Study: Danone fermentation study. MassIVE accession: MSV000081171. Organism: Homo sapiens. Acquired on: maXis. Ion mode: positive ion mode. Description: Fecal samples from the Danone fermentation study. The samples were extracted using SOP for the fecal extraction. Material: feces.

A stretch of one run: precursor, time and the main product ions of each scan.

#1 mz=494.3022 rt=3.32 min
Peak m/z  Int. (%)
133.0857  100
89.0566  81
177.1130  42
233.0749  27
221.1393  24
334.0901  22
178.1127  20
83.0474  15
265.1646  15
197.0114  14
269.0667  13
467.2606  13
80.0522  13
451.2753  13
390.0883  12
155.0841  12
344.1371  12
284.8596  12
285.0633  12
102.0671  11
115.0791  11
266.1086  11
337.1483  11
285.1364  11
358.2201  11
375.1626  11
296.1736  10
480.2318  10

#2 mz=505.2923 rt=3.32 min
Peak m/z  Int. (%)
133.0823  100
89.0585  68
188.1013  65
177.1116  28
210.1152  23
232.1288  22
265.1762  21
277.1030  20
166.0935  19
337.0994  18
102.0687  17
502.8222  14
87.0416  14
233.0782  14
234.0131  12
215.0212  11
334.0980  11
163.0395  10
168.0809  10
230.1441  10
488.1917  10
381.2960  9
155.0957  9
198.1302  9
418.1700  9
338.1189  9
90.0613  9
291.0429  9

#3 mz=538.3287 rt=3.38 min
Peak m/z  Int. (%)
133.0843  100
89.0580  79
177.1124  69
199.1282  39
155.0983  32
124.0810  25
221.1396  18
243.1507  14
87.0427  14
102.0675  13
265.1609  11
146.0948  10
178.1196  10
131.0699  9
80.0522  9
337.1086  8
527.3046  8
90.0623  8
309.1931  7
353.2231  6
179.0001  6
134.0866  6
325.1259  6
164.1048  6
221.0777  5
536.3123  5
494.3094  5
175.0815  5

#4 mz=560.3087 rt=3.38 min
Peak m/z  Int. (%)
560.3087  100
557.8063  10
133.0836  10
557.2952  9
89.0588  9
558.3357  8
188.1007  7
549.3193  6
210.1154  5
254.1433  4
177.1147  4
221.1374  3
337.1049  3
166.0932  3
247.1261  3
149.0600  3
338.1102  3
550.3295  2
249.0426  2
232.1302  2
297.1793  2
505.9207  2
319.1613  2
287.1557  2
549.7903  2
319.1115  2
241.1200  2
87.0424  2

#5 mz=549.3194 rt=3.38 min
Peak m/z  Int. (%)
337.1049  100
89.0582  38
133.0840  28
338.1071  25
177.1119  21
233.0757  14
254.1437  11
221.1394  10
144.0763  8
166.0916  7
232.1272  7
265.1610  6
188.1062  5
451.1550  5
199.1294  5
538.8247  4
80.0543  4
211.1166  4
178.1121  3
337.0130  3
276.1617  3
90.0571  3

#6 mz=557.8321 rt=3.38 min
Peak m/z  Int. (%)
557.8315  100
89.0581  87
549.8204  40
549.3165  33
177.1103  28
555.1959  24
259.0853  23
254.1395  21
550.3259  20
210.1107  18
133.0827  15
144.0720  15
87.0458  13
276.1591  13
211.0690  12
251.0787  11
178.1164  11
124.0749  11
80.0589  10
339.7228  10
349.1930  10
550.8286  10
455.6536  9
241.0764  9
556.1934  9
174.0728  9
179.0066  9
203.0507  9

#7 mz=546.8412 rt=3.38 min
Peak m/z  Int. (%)
337.1035  100
133.0845  23
177.1109  19
338.1078  18
89.0598  17
233.0799  9
166.0887  8
221.1401  8
232.1293  8
545.2877  7
188.1034  7
144.0779  5
254.1385  4
342.1970  4
199.1210  4
117.0908  4
485.3149  3
546.8334  3

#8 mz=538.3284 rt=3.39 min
Peak m/z  Int. (%)
133.0840  100
89.0585  76
177.1122  73
221.1401  43
155.0988  30
102.0662  19
199.1266  15
535.2856  14
337.1025  12
134.0888  12
124.0789  11
243.1547  10
265.1639  10
538.3334  8
164.1017  7
527.3097  7
149.0595  7
365.1354  7
168.1069  6
188.1053  6
83.0472  5
198.1198  5
338.1073  5
175.0985  5
424.7766  5
327.2057  5
334.0868  5
169.0892  5

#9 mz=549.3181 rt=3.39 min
Peak m/z  Int. (%)
337.1037  100
89.0581  23
338.1076  14
133.0834  13
233.0802  11
166.0875  7
188.1021  7
177.1103  6
221.1402  5
144.0772  5
254.1459  4
87.0416  4
232.1277  3
451.1645  3

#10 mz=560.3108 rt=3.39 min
Peak m/z  Int. (%)
560.3097  100
89.0600  14
557.8109  14
557.3009  11
254.1432  8
133.0873  8
549.8135  8
558.3389  7
337.1005  5
320.1842  5
347.0208  5
309.1996  4
508.7564  4
210.1255  4
505.2628  4
389.1838  3
461.1083  3
549.3088  3
199.1345  3
307.1543  3
291.0395  3
458.6553  3
300.1609  3
198.0459  3
339.0659  3
542.3688  3
460.1530  3
155.0981  3

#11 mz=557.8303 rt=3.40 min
Peak m/z  Int. (%)
557.8271  100
89.0582  96
549.3169  91
221.1362  79
177.1115  64
232.1320  54
259.0880  48
555.2014  46
556.1920  44
133.0848  43
337.1081  40
210.1163  39
149.0500  32
277.0910  31
349.2073  29
233.0695  29
254.1479  28
505.7950  27
548.2222  27
261.1132  26
128.0781  26
301.1273  26
521.1825  26
555.7145  26
199.1242  25
508.5778  25
124.0792  24
243.0030  24

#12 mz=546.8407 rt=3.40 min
Peak m/z  Int. (%)
337.1027  100
233.0772  26
338.1044  25
133.0855  16
89.0582  11
188.1044  10
544.2933  6
232.1330  5
233.1189  5
336.9952  5
166.0912  5
544.8082  4
221.1380  4
337.0508  3
339.1062  3
146.1018  3
177.1089  3

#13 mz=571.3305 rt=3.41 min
Peak m/z  Int. (%)
133.0856  100
89.0579  81
365.1362  63
177.1084  53
232.1275  37
337.0959  35
221.1390  30
210.1160  28
184.0744  25
568.8581  25
571.3279  24
166.0894  21
296.2016  19
188.1026  16
175.0933  14
254.1293  13
222.1410  12
261.1076  11
256.1647  11
283.1759  11
569.3566  11
568.0707  11
87.0439  10
276.1558  10
568.2969  10
247.0896  10
165.0797  9
233.0828  9

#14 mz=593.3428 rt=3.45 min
Peak m/z  Int. (%)
343.1642  100
591.3165  68
593.3361  32
133.0844  31
344.1707  29
89.0587  28
166.0891  10
468.2455  10
177.1118  9
345.1809  9
221.1366  9
188.1029  8
232.1293  8
210.1174  6
243.1535  6
254.1405  5
467.2426  5
470.2663  5
225.1415  5
199.1226  4
283.1455  4
469.2580  4
270.1317  4
589.8176  4
365.1315  3
180.0988  3
274.1714  3
211.1204  3

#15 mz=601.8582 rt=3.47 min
Peak m/z  Int. (%)
601.8621  100
89.0587  93
177.1113  58
133.0845  47
337.1036  40
221.1395  39
289.1035  38
407.0493  37
188.1014  36
285.0605  32
349.1945  32
291.1606  29
443.9653  28
291.1170  27
144.0744  26
211.1115  25
439.0787  24
331.0569  23
365.1138  23
369.1142  22
593.3511  22
302.1082  21
311.0861  21
448.0533  21
571.8078  21
443.2565  21
295.6834  20
563.0446  20

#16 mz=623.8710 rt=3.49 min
Peak m/z  Int. (%)
622.0297  100
623.8718  97
133.0845  85
468.2488  68
89.0573  67
615.3563  64
344.1746  40
593.3220  39
254.1445  38
337.0988  25
612.8787  25
469.2526  23
621.8777  22
221.1384  19
177.1129  19
232.1321  18
616.3598  18
207.0712  18
621.3729  18
303.1555  17
302.1552  16
309.1681  16
299.1433  15
205.0453  14
448.1535  14
353.9838  13
375.2048  13
539.9811  13

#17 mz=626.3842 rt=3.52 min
Peak m/z  Int. (%)
151.0389  100
133.0843  42
169.0470  38
221.1397  34
89.0576  33
313.0916  31
177.1127  30
199.1265  23
107.0486  23
265.1664  18
152.0432  16
133.0655  14
232.1339  12
623.0124  12
281.1497  12
283.1697  11
607.1344  11
234.1497  10
323.0939  10
337.1043  9
491.1685  9
323.1351  9
299.1595  8
623.3184  8
225.0945  8
573.2589  7
165.0559  7
197.0143  7

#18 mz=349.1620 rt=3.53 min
Peak m/z  Int. (%)
349.1624  100
347.1806  13
160.9969  11
242.9968  10
330.0929  10
137.0623  10
120.0830  9
298.1191  9
244.0815  8
271.1562  8
149.0571  8
211.0460  8
254.0851  8
285.1883  8
111.0460  7
225.1059  7
157.0943  7
256.1068  7
187.1432  7
326.1616  7
347.0119  7
165.1157  6
229.2006  6
269.0877  6
333.2102  6
347.1516  6
105.0312  6
179.0020  6

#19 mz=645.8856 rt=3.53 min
Peak m/z  Int. (%)
337.1056  100
645.8867  43
89.0582  30
637.3727  27
637.8682  20
643.9132  20
634.9045  16
149.0564  15
133.0852  15
150.0631  13
124.0816  12
365.1383  11
151.0326  9
221.1349  9
254.1396  8
550.2026  8
644.1444  8
188.1228  8
331.1560  8
333.1210  8
518.2646  8
150.9451  7
383.7646  7
108.0560  7
260.0644  7
353.1265  7
175.1227  7
188.0997  7

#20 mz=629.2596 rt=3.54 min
Peak m/z  Int. (%)
151.0380  100
313.0917  30
107.0470  24
152.0415  19
281.1511  19
317.1747  15
169.0493  14
337.1031  14
133.0640  14
133.0864  12
626.8544  12
87.0423  9
244.1709  8
314.0895  8
134.0744  8
518.1893  8
626.3589  8
177.1086  7
297.1489  7
365.1451  7
271.0989  6
462.1187  6
80.0572  6
295.0782  6
335.2366  6
383.1487  6
580.7496  6
221.1373  6

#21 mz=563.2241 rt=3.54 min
Peak m/z  Int. (%)
337.1035  100
249.1078  34
338.1076  18
250.1148  11
337.2027  7
338.0691  5
149.0587  4
328.0688  4
407.0593  4
216.0731  4
335.1422  3
466.7320  3
81.0325  3
335.1920  3
561.4691  3
123.0441  3
274.1339  3
357.1011  3
538.2600  3

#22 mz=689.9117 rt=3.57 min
Peak m/z  Int. (%)
689.9146  100
687.4507  73
89.0570  42
143.0694  41
482.2830  39
375.1718  38
479.1013  38
133.0864  38
83.0435  37
177.1157  34
681.3987  33
474.7700  30
265.1642  29
471.2145  28
600.5865  28
90.0623  28
305.1407  28
369.2087  28
271.1017  26
688.2025  25
279.1976  24
366.1396  24
610.0255  23
311.9783  23
427.3863  23
131.0815  22
185.1179  22
426.0873  22

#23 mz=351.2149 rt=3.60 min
Peak m/z  Int. (%)
351.2133  100
349.1643  27
349.2003  15
105.0348  3
179.0092  3
333.2045  3
107.0824  3
149.0997  3
248.0154  3
343.9058  3
329.8592  3
285.0538  3
306.0756  3
306.1472  3
338.0840  2
162.0296  2
185.0682  2
211.0613  2
161.0934  2
188.0718  2
271.8914  2
314.2066  2
136.9153  2
261.1395  2
338.1301  2
265.1748  2
331.2574  2
233.1175  2

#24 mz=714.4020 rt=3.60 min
Peak m/z  Int. (%)
714.3994  100
711.9296  41
133.0872  35
712.4287  34
337.1042  28
711.4268  17
83.0476  16
704.4236  16
333.2104  15
712.3438  14
391.1980  13
703.4132  13
397.1709  12
349.1674  11
166.0897  10
533.1979  10
575.6240  10
637.3140  10
201.1388  9
227.1212  9
456.4795  9
214.9314  9
335.3656  9
365.1468  9
392.2477  9
400.0904  9
212.0633  9
265.0533  9

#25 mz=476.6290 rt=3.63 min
Peak m/z  Int. (%)
89.0589  100
133.0854  97
177.1097  38
155.0950  30
124.0791  20
221.1408  18
80.0512  16
233.0789  15
177.0346  14
199.1238  14
102.0643  14
269.0551  12
127.0348  10
278.1188  10
387.1421  10
243.1822  9
360.1379  9
136.0467  9
454.2488  9
160.9905  8
265.2350  8
287.0768  8
263.1285  8
428.2475  8
461.2250  8
146.0890  7
113.0563  7
383.1504  7

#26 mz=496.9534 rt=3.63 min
Peak m/z  Int. (%)
133.0858  100
89.0599  83
166.0905  78
121.0644  67
149.8426  61
137.0623  58
277.0914  56
337.1024  54
338.8750  54
276.1541  51
202.1231  47
221.1149  47
494.5895  47
80.0535  46
132.9567  44
190.0942  44
409.1750  44
418.1019  44
233.0771  43
261.1058  43
449.9655  43
471.1986  43
411.1906  42
459.2270  42
481.2280  42
494.2461  42
247.0937  40
443.7199  40

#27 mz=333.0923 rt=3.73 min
Peak m/z  Int. (%)
149.0589  100
150.0633  14
105.0324  4

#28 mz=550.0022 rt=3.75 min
Peak m/z  Int. (%)
337.1027  100
338.1087  29
233.0761  13
133.0837  11
124.0806  9
89.0571  8
234.0799  6
181.0483  6
339.1114  6
102.0653  5
155.1006  4
526.9926  4
337.1960  4
384.1137  4
513.3079  4
137.0621  3
219.1227  3
237.1284  3
548.3242  3
395.1989  3
181.0095  3
277.8039  3

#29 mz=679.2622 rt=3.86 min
Peak m/z  Int. (%)
365.1351  100
337.1055  54
366.1388  32
365.0869  9
367.1364  6
338.1046  6
191.0683  4
121.0952  4
491.1590  4
676.7316  3
332.9858  3
271.0976  3

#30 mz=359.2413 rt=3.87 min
Peak m/z  Int. (%)
163.0753  100
105.0323  42
296.8784  10
359.2456  8
99.0442  8
157.1263  8
270.1056  8
278.1191  8
123.0786  7
243.1612  7
295.2107  7
249.0786  7
312.9841  7
343.1474  7
198.1444  7
302.1255  6
223.1599  6
233.1200  6
241.1787  6
236.0775  6
273.0763  5
357.2559  5
164.0785  5
304.2284  5
149.0574  5
181.1611  5
209.1141  5
237.0123  5
